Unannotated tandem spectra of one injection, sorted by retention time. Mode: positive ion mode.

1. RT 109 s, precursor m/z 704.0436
657.982,4; 646.024,9; 645.012,10; 644.011,100; 643.908,6;
475.121,3; 380.194,4; 294.030,4; 179.197,3

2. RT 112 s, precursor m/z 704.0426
645.014,24; 644.011,100; 600.854,4

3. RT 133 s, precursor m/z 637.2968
637.296,100; 622.032,5; 618.285,6; 563.921,5; 485.101,7;
478.819,7; 469.009,4; 459.064,5; 435.220,7; 434.217,22;
424.429,12; 417.012,8; 397.070,7; 351.067,9; 258.186,23;
257.093,7; 226.946,5; 201.126,8

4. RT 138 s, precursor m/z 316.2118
316.210,100; 282.931,9; 257.021,9; 236.859,8; 212.952,10;
184.026,10; 168.061,12; 124.119,11; 102.093,16

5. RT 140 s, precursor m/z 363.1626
363.160,100; 361.237,13; 359.878,9; 305.160,7; 282.027,5;
264.970,9; 166.952,10; 80.947,12

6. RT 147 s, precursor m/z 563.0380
543.017,4; 527.031,8; 490.913,7; 483.482,6; 467.927,6;
442.845,7; 382.953,8; 363.006,6; 315.089,5; 314.995,6;
311.023,16; 295.020,11; 294.996,5; 294.013,30; 293.014,100;
292.057,7; 273.014,4; 194.962,5

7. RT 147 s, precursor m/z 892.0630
876.975,6; 862.292,8; 823.019,7; 780.970,6; 746.984,7;
700.099,7; 623.037,28; 622.034,100; 621.988,13; 412.822,6;
353.034,6; 318.993,6; 314.996,9; 272.043,7; 271.032,57;
270.989,8; 156.010,12; 107.966,7

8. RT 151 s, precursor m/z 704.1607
666.356,5; 658.295,7; 645.012,16; 644.008,100; 573.384,6;
491.282,5; 420.226,5; 410.247,5; 356.200,8; 292.102,18;
274.092,24; 228.130,9; 204.082,10; 201.119,9; 186.074,16;
184.059,6; 167.037,9; 126.058,6

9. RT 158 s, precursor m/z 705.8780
681.221,11; 667.872,10; 645.004,23; 644.004,100; 643.935,9;
643.832,10; 598.874,11; 520.294,11; 455.753,16; 428.254,9;
412.214,9; 368.195,9; 342.708,9; 312.175,10; 300.193,15;
258.146,9; 256.149,8; 139.048,10

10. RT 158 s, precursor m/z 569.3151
569.312,100; 557.930,7; 541.799,7; 508.669,9; 456.263,10;
434.813,9; 425.092,12; 421.989,6; 420.984,9; 370.197,7;
366.861,7; 355.085,8; 342.203,7; 248.941,9; 242.901,7;
207.105,7; 177.114,9; 169.129,10

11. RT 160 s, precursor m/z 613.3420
613.337,100; 595.314,4; 564.977,5; 563.919,8; 554.894,7;
552.661,8; 532.651,6; 504.829,11; 476.983,5; 448.524,6;
447.009,5; 415.041,6; 401.034,5; 373.052,4; 349.057,7;
286.091,7; 281.232,5; 274.107,5

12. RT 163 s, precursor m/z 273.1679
273.168,100; 245.834,6; 198.012,7; 174.881,5; 156.008,8

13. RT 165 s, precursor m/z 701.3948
701.391,30; 645.021,14; 644.010,100; 632.950,6; 580.082,3;
318.121,3

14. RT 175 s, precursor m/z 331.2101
331.211,100; 329.200,14; 316.135,5; 301.099,6; 289.039,5;
271.208,5; 271.156,6; 267.003,6; 227.180,4; 200.070,8;
147.006,7; 88.963,4; 75.043,6

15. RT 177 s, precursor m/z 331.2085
331.207,100; 313.220,2; 301.116,10; 296.968,2; 296.211,2;
284.930,3; 284.029,2; 283.103,7; 255.118,4; 252.886,2;
241.097,3; 226.103,2; 213.103,5; 212.873,3; 210.914,2;
163.082,2; 147.117,2; 118.000,3

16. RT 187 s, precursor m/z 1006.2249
1004.380,16; 1000.789,16; 959.223,10; 885.727,10; 872.654,11;
834.896,10; 798.142,10; 737.001,10; 659.049,10; 645.007,24;
644.013,100; 594.747,11; 528.114,10; 473.225,11; 442.991,10;
367.139,9; 366.151,10; 80.946,10

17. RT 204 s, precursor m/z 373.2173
367.731,54; 353.068,68; 338.957,76; 313.180,68; 308.942,68;
282.127,78; 265.196,83; 256.216,56; 232.021,98; 209.115,56;
194.836,63; 135.117,100

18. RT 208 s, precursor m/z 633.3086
633.309,100; 615.253,6; 599.629,5; 599.242,5; 576.354,5;
538.256,5; 493.693,5; 458.278,10; 457.278,77; 417.337,4;
382.333,5; 299.145,16; 283.245,6; 282.252,10; 281.250,30;
281.195,5; 223.149,4; 199.021,9

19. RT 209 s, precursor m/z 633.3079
633.310,100; 622.044,8; 567.019,12; 476.176,11; 459.304,10;
457.277,75; 440.904,9; 428.156,10; 418.336,15; 367.209,8;
344.271,11; 331.978,9; 299.139,30; 287.075,8; 281.247,68;
273.115,9; 199.019,17; 168.009,9

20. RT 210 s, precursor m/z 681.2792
679.426,12; 677.282,12; 651.255,11; 650.258,13; 579.678,13;
564.851,13; 564.007,11; 430.160,15; 429.166,61; 411.154,19;
394.120,11; 392.791,11; 301.002,12; 300.141,21; 299.139,100;
274.145,13; 239.114,13; 236.918,13

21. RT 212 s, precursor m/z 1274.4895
1274.480,100; 1272.361,37; 1272.225,28; 1247.970,30; 1242.437,41;
1241.307,27; 1226.604,37; 1207.584,30; 1197.255,31; 1179.110,42;
1178.429,38; 1169.980,29; 1156.250,33; 1055.179,28; 973.577,33;
762.429,38; 469.206,32; 358.168,80

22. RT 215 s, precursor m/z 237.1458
237.147,100; 199.963,8; 118.973,8; 84.960,6

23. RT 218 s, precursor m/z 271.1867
271.187,100; 255.172,8; 253.179,5; 225.174,9; 195.136,5;
135.120,9; 111.078,5; 93.069,9; 83.021,7

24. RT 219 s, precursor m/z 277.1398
277.142,100; 275.278,24; 274.273,5; 266.133,5; 259.089,4;
257.270,8; 246.999,8; 232.968,6; 214.869,5; 212.940,5;
120.969,6

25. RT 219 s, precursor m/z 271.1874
271.186,100; 256.159,5; 255.155,9; 254.246,7; 253.181,7;
236.167,5; 224.126,9; 195.137,8; 162.133,10; 125.133,6;
90.977,7

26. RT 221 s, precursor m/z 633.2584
633.253,100; 615.444,8; 534.841,7; 518.978,7; 472.771,8;
429.173,18; 428.155,8; 427.161,7; 364.121,6; 301.119,23;
300.143,17; 299.136,16; 285.128,7; 283.104,11; 273.131,9;
269.113,7; 221.080,7; 208.101,8

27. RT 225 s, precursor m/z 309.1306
309.131,100; 307.179,15; 279.131,10; 275.079,6; 273.182,6;
249.147,7; 243.131,13; 241.037,9; 215.166,7

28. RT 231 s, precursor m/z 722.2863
714.055,9; 704.271,30; 626.907,8; 578.597,13; 539.087,9;
487.123,11; 424.165,10; 421.151,8; 419.148,36; 419.112,8;
418.145,62; 406.139,14; 341.033,8; 301.150,12; 300.142,9;
299.140,100; 255.215,15; 169.131,9

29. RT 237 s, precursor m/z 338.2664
338.269,100; 336.240,9; 320.118,4; 313.379,2; 303.232,6;
272.800,4; 269.177,4; 253.992,4; 232.914,3; 196.971,4;
195.114,4; 190.920,4; 161.018,4; 145.104,4; 137.057,4;
91.901,2

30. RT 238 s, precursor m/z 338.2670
338.265,100; 336.256,56; 336.173,4; 336.005,6; 291.922,7;
278.899,5; 263.194,8; 227.130,5; 214.832,17; 203.179,7;
196.859,5; 179.146,11; 167.932,7; 164.917,10; 161.050,5;
137.095,5; 136.835,6; 79.052,4

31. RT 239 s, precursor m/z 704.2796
645.005,25; 644.009,100; 643.940,12; 629.712,15; 613.958,14;
574.643,13; 557.114,11; 546.987,11; 505.192,17; 477.867,11;
418.143,61; 375.087,11; 321.992,10; 311.136,14; 299.136,29;
255.217,15; 243.058,11; 227.120,11

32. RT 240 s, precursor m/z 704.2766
655.027,7; 646.012,9; 645.010,13; 644.013,100; 642.946,7;
622.931,7; 604.100,7; 532.816,7; 531.977,8; 437.207,24;
419.146,13; 418.140,14; 374.157,7; 336.252,7; 299.138,10;
255.208,8; 210.050,8; 140.070,7

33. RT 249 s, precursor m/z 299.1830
299.182,100; 284.107,6; 280.234,6; 253.185,5; 252.269,7;
239.197,6; 237.224,4; 235.241,5; 234.035,6; 209.824,6;
188.155,5; 125.095,7; 83.021,6

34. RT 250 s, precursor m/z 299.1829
299.183,100; 297.282,12; 297.206,6; 282.284,6; 273.946,10;
258.129,5; 253.179,9; 236.923,6; 214.923,9; 209.106,10;
191.177,8; 168.106,5; 145.096,4; 138.135,5; 113.984,6;
111.079,7; 95.086,15

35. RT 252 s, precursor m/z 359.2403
359.241,100; 341.285,5; 341.244,8; 334.859,7; 296.334,5;
245.160,5; 197.116,7; 162.997,5; 128.951,9

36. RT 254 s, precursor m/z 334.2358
334.236,100; 332.229,5; 329.102,6; 316.163,4; 313.163,4;
295.854,3; 293.119,6; 277.184,3; 272.872,5; 262.128,4;
247.124,4; 233.161,5; 230.874,5; 208.131,4; 207.769,4;
165.071,5; 142.972,5; 111.114,4

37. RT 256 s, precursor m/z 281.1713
281.173,100; 265.139,8; 263.233,24; 246.223,5; 245.230,9;
229.199,8; 223.132,63; 212.197,7; 179.140,7; 152.149,11;
150.134,10; 111.079,11; 109.100,12; 109.062,13; 105.069,8;
95.084,10; 86.062,13

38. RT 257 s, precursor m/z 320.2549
320.253,100; 315.110,6; 281.169,6; 272.202,4; 148.069,8;
135.006,8; 80.946,9

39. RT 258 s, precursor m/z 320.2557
320.257,100; 266.114,7; 254.934,5; 180.981,4; 135.000,7

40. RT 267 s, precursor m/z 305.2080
305.208,100; 283.869,6; 280.964,7; 253.130,4; 243.131,6;
226.182,4; 222.854,6; 151.013,8

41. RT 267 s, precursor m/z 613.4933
611.281,18; 610.560,8; 557.234,7; 530.888,7; 523.398,6;
515.253,7; 497.100,8; 399.186,7; 388.233,9; 381.269,8;
377.172,7; 333.197,6; 319.244,27; 318.308,10; 318.238,100;
313.155,19; 256.236,13; 248.801,7

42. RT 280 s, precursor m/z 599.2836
583.404,11; 557.047,13; 555.186,13; 543.119,12; 488.924,12;
480.696,12; 479.736,9; 472.002,10; 403.093,9; 373.095,11;
320.253,11; 315.019,11; 313.152,100; 298.126,15; 293.133,10;
212.128,11; 155.015,14; 120.896,11

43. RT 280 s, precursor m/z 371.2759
371.276,100; 355.288,8; 352.271,14; 351.180,7; 315.186,11;
301.143,10; 267.995,6; 261.018,16; 249.822,8; 243.197,9;
241.936,10; 229.183,10; 217.937,9; 145.099,7; 140.923,6;
110.103,6; 80.944,6

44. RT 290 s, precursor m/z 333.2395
333.240,100; 331.109,6; 314.008,7; 309.204,7; 240.264,8;
140.959,15; 83.081,10

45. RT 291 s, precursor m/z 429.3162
429.321,100; 409.330,8; 396.247,7; 394.299,8; 391.318,8;
373.309,7; 369.281,6; 347.094,6; 341.164,6; 339.218,5;
331.211,5; 317.101,6; 301.141,10; 286.094,9; 261.148,5;
209.104,7; 109.098,8

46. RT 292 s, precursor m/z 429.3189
429.317,100; 427.352,8; 427.262,7; 427.211,21; 427.122,6;
401.341,7; 394.227,6; 385.892,5; 385.303,7; 385.230,6;
378.981,6; 377.296,6; 367.140,7; 343.218,6; 328.248,5;
293.238,7; 209.134,8; 191.020,8

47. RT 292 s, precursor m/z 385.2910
385.290,100; 357.226,9; 356.172,4; 347.282,7; 347.205,7;
346.277,8; 342.383,4; 337.374,8; 321.208,7; 317.218,9;
307.101,7; 270.943,6; 221.118,5; 207.030,7; 156.030,10;
133.101,8; 122.036,7

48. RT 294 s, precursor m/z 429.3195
429.317,100; 427.317,5; 421.223,5; 413.351,7; 407.170,7;
385.302,6; 377.770,9; 372.212,6; 356.115,10; 343.222,11;
327.070,5; 315.222,5; 311.300,9; 265.180,8; 264.206,6;
211.132,8; 181.053,5; 150.094,8

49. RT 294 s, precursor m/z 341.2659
341.265,100; 307.173,5; 298.271,3; 282.096,3; 279.887,4;
259.068,3; 205.010,4; 194.920,3; 181.158,3; 176.151,3;
169.179,3; 165.164,3; 163.109,3; 150.130,3; 135.114,4;
133.099,4; 122.110,3; 83.088,3

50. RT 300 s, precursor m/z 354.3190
331.303,100; 315.189,7; 314.294,9; 313.884,7; 301.254,7;
286.858,7; 257.227,9; 251.275,11; 247.054,7; 213.011,16;
150.095,7; 143.084,11; 131.090,15; 129.074,7; 117.070,8;
101.039,9; 77.004,9; 75.024,16

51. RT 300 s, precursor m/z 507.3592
507.365,100; 505.347,51; 505.289,15; 487.390,8; 459.346,10;
447.226,10; 446.848,10; 398.786,12; 389.400,10; 385.907,9;
337.240,12; 314.218,8; 227.182,8; 225.111,9; 203.119,8;
184.887,8; 160.908,11; 155.111,8

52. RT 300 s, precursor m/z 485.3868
482.354,67; 469.360,78; 466.385,80; 465.348,100; 450.355,64;
429.344,75; 421.359,64; 331.196,69; 329.245,64; 299.269,64;
265.170,62; 264.243,75; 261.209,60; 162.137,60; 155.086,58;
153.142,64; 137.098,71; 133.067,58

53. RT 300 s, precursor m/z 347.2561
347.254,100; 345.237,6; 327.272,6; 307.228,7; 291.242,5;
210.084,6; 177.167,7; 172.065,7

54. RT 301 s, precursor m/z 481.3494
481.347,100; 479.366,8; 479.321,14; 449.269,11; 447.350,8;
393.213,11; 345.234,7; 339.304,9; 339.251,26; 318.246,8;
259.131,9; 227.237,9; 219.213,7; 184.890,10; 162.907,8;
148.123,11; 140.991,7; 107.091,13

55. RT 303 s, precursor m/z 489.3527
489.351,100; 487.348,48; 473.359,16; 472.356,13; 443.351,9;
432.402,9; 328.124,8; 317.186,11; 299.252,17; 281.245,17;
277.146,10; 275.261,8; 265.232,9; 249.185,9; 245.223,14;
223.166,9; 184.888,14; 97.099,9

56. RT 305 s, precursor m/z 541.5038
541.500,100; 539.366,7; 539.323,8; 538.365,4; 520.399,4;
505.273,4; 503.411,5; 485.388,3; 485.261,4; 461.381,3;
411.033,3; 395.361,3; 391.364,4; 343.220,3; 321.069,3;
229.213,3; 209.161,3; 82.944,4

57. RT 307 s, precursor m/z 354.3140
354.315,82; 332.306,26; 331.302,100; 313.292,21; 267.250,18;
207.166,16; 183.159,17; 181.188,19; 173.131,18; 121.069,21;
117.072,16; 114.075,22; 101.043,19; 99.061,32; 95.010,17;
87.068,19; 77.005,19; 75.024,17

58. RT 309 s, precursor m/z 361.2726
361.272,100; 359.293,9; 271.106,9; 256.259,9; 184.881,11;
157.065,5; 79.053,9

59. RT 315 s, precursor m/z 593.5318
593.533,100; 591.475,13; 591.429,24; 591.360,18; 577.509,26;
575.527,54; 572.434,15; 457.310,17; 431.392,13; 389.355,12;
305.215,14; 277.137,14; 271.175,18; 245.223,26; 198.950,13;
180.148,15; 171.085,15; 163.145,14

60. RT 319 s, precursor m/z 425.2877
425.291,100; 405.353,4; 386.426,4; 369.305,4; 365.251,4;
309.162,5; 285.224,5; 237.107,4; 218.932,4; 184.950,4;
161.968,7; 153.129,4

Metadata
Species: Homo sapiens
MS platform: maXis
Preparation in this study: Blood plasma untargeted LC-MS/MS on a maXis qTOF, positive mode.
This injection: treatment: probe drugs (omeprazole, dextromethorphan, caffeine, midazolam); clinical group: after antibiotics; method: LC-MS/MS positive mode maXis; material: blood plasma; time: 480 min after dosing
Study: INN - Drug Metabolism Blood
Keywords: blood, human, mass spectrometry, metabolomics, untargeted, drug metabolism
